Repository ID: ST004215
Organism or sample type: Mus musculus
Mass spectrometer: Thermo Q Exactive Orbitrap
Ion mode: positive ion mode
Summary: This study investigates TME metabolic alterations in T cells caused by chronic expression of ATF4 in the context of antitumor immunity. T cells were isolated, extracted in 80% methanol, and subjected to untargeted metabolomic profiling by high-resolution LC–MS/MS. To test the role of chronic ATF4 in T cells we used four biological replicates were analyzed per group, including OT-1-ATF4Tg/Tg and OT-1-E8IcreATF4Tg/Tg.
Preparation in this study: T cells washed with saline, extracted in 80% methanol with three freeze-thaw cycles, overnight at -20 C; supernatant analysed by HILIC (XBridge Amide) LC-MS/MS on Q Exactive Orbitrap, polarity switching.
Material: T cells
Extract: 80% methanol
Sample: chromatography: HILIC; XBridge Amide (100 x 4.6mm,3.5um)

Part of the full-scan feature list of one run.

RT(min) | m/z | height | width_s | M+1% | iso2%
1.60 | 155.118 | 1.5e5 | 24 | - | -
1.60 | 180.159 | 8.5e4 | 13 | - | -
1.63 | 85.076 | 3.8e5 | 7 | - | -
1.63 | 89.071 | 2.1e5 | 68 | - | -
1.63 | 198.209 | 1.8e5 | 17 | - | -
1.63 | 163.133 | 1.7e5 | 14 | - | -
1.63 | 202.155 | 1.7e5 | 24 | - | -
1.63 | 128.082 | 1.4e5 | 43 | - | -
1.63 | 113.071 | 1.2e5 | 24 | - | -
1.63 | 188.139 | 6.8e4 | 49 | - | -
1.63 | 236.139 | 4.7e4 | 36 | - | -
1.63 | 170.092 | 3.5e4 | 24 | - | -
1.63 | 178.097 | 2.7e4 | 46 | - | -
1.63 | 150.066 | 2.3e4 | 7 | - | -
1.63 | 204.102 | 2.2e4 | 39 | - | -
1.63 | 187.086 | 2.1e4 | 14 | - | -
1.63 | 153.113 | 2.1e4 | 24 | - | -
1.66 | 132.111 | 5.9e4 | 57 | - | -
1.66 | 196.144 | 2.2e4 | 41 | - | -
1.66 | 179.081 | 2.1e4 | 15 | - | -
1.69 | 272.185 | 1.9e4 | 22 | - | -
1.71 | 118.082 | 9.0e4 | 46 | - | -
1.74 | 121.065 | 1.3e5 | 51 | - | -
1.74 | 119.083 | 4.0e4 | 15 | - | -
1.74 | 228.813 | 2.4e4 | 10 | - | -
1.74 | 198.131 | 2.1e4 | 12 | - | -
1.77 | 95.024 | 6.9e4 | 84 | - | -
1.77 | 118.093 | 2.1e4 | 63 | - | -
1.77 | 228.123 | 2.0e4 | 17 | - | -
1.77 | 80.037 | 1.8e4 | 10 | - | -
1.80 | 82.053 | 3.4e5 | 129 | - | -
1.80 | 132.120 | 8.6e4 | 24 | - | -
1.80 | 154.097 | 7.6e4 | 51 | - | -
1.80 | 132.089 | 4.2e4 | 31 | - | -
1.80 | 166.093 | 4.1e4 | 15 | - | -
1.80 | 195.076 | 3.7e4 | 48 | - | -
1.80 | 229.100 | 2.5e4 | 41 | - | -
1.80 | 156.113 | 1.9e4 | 39 | - | -
1.80 | 222.123 | 1.8e4 | 60 | - | -
1.83 | 132.085 | 1.3e5 | 19 | - | -
1.83 | 138.102 | 1.1e5 | 77 | - | -
1.83 | 114.103 | 3.0e4 | 53 | - | -
1.83 | 164.082 | 2.3e4 | 34 | - | -
1.83 | 215.102 | 2.2e4 | 79 | - | -
1.86 | 112.087 | 2.0e5 | 62 | - | -
1.86 | 226.118 | 1.6e5 | 131 | 14 | -
1.86 | 145.133 | 1.2e5 | 51 | - | -
1.86 | 123.079 | 6.1e4 | 82 | - | -
1.86 | 200.139 | 2.9e4 | 81 | - | -
1.86 | 200.128 | 2.5e4 | 31 | - | -
1.86 | 252.109 | 2.1e4 | 43 | - | -
1.86 | 118.101 | 2.1e4 | 33 | - | -
1.86 | 83.069 | 2.0e4 | 65 | - | -
1.86 | 154.108 | 1.8e4 | 46 | - | -
1.88 | 85.076 | 3.1e5 | 7 | - | -
1.88 | 199.108 | 1.6e5 | 139 | 11 | -
1.88 | 209.092 | 1.2e5 | 50 | - | -
1.88 | 226.155 | 9.5e4 | 116 | - | -
1.88 | 138.066 | 7.7e4 | 82 | - | -
1.88 | 144.149 | 3.4e4 | 77 | - | -
1.88 | 152.107 | 1.9e4 | 27 | - | -
1.94 | 127.098 | 2.3e4 | 34 | - | -
1.94 | 233.103 | 2.1e4 | 22 | - | -
1.97 | 320.716 | 2.7e4 | 58 | - | -
1.97 | 163.123 | 2.5e4 | 24 | - | -
1.97 | 138.055 | 2.4e4 | 10 | - | -
1.97 | 156.081 | 1.9e4 | 15 | - | -
2.00 | 132.098 | 2.5e5 | 22 | - | -
2.00 | 166.079 | 4.3e4 | 26 | - | -
2.00 | 183.076 | 3.9e4 | 48 | - | -
2.03 | 166.093 | 4.1e4 | 24 | - | -
2.03 | 105.110 | 2.3e4 | 9 | - | -
2.03 | 186.087 | 1.8e4 | 27 | - | -
2.06 | 259.176 | 8.9e4 | 131 | - | -
2.08 | 242.150 | 6.9e4 | 126 | - | -
2.08 | 133.079 | 3.8e4 | 51 | - | -
2.08 | 284.972 | 3.0e4 | 45 | - | -
2.08 | 229.118 | 2.1e4 | 22 | - | -
2.08 | 228.813 | 2.0e4 | 33 | - | -
2.08 | 254.150 | 1.9e4 | 22 | - | -
2.08 | 210.087 | 1.8e4 | 38 | - | -
2.11 | 342.181 | 2.7e4 | 79 | - | -
2.11 | 125.084 | 2.3e4 | 43 | - | -
2.11 | 193.170 | 2.1e4 | 26 | - | -
2.11 | 165.138 | 1.9e4 | 50 | - | -
2.11 | 262.758 | 1.9e4 | 46 | - | -
2.14 | 119.090 | 5.1e5 | 19 | - | -
2.14 | 196.164 | 4.5e4 | 41 | - | -
2.20 | 166.093 | 3.2e4 | 22 | - | -
2.20 | 214.133 | 2.7e4 | 45 | - | -
2.20 | 230.186 | 2.1e4 | 19 | - | -
2.23 | 195.160 | 5.2e5 | 39 | - | -
2.23 | 131.129 | 9.5e4 | 89 | - | -
2.23 | 206.173 | 3.6e4 | 29 | - | -
2.23 | 219.185 | 3.4e4 | 39 | - | -
2.23 | 186.160 | 1.8e4 | 12 | - | -
2.23 | 120.093 | 1.8e4 | 46 | - | -
2.28 | 251.150 | 3.7e4 | 84 | - | -
2.28 | 173.140 | 3.4e4 | 48 | - | -
2.28 | 318.719 | 1.8e4 | 31 | - | -
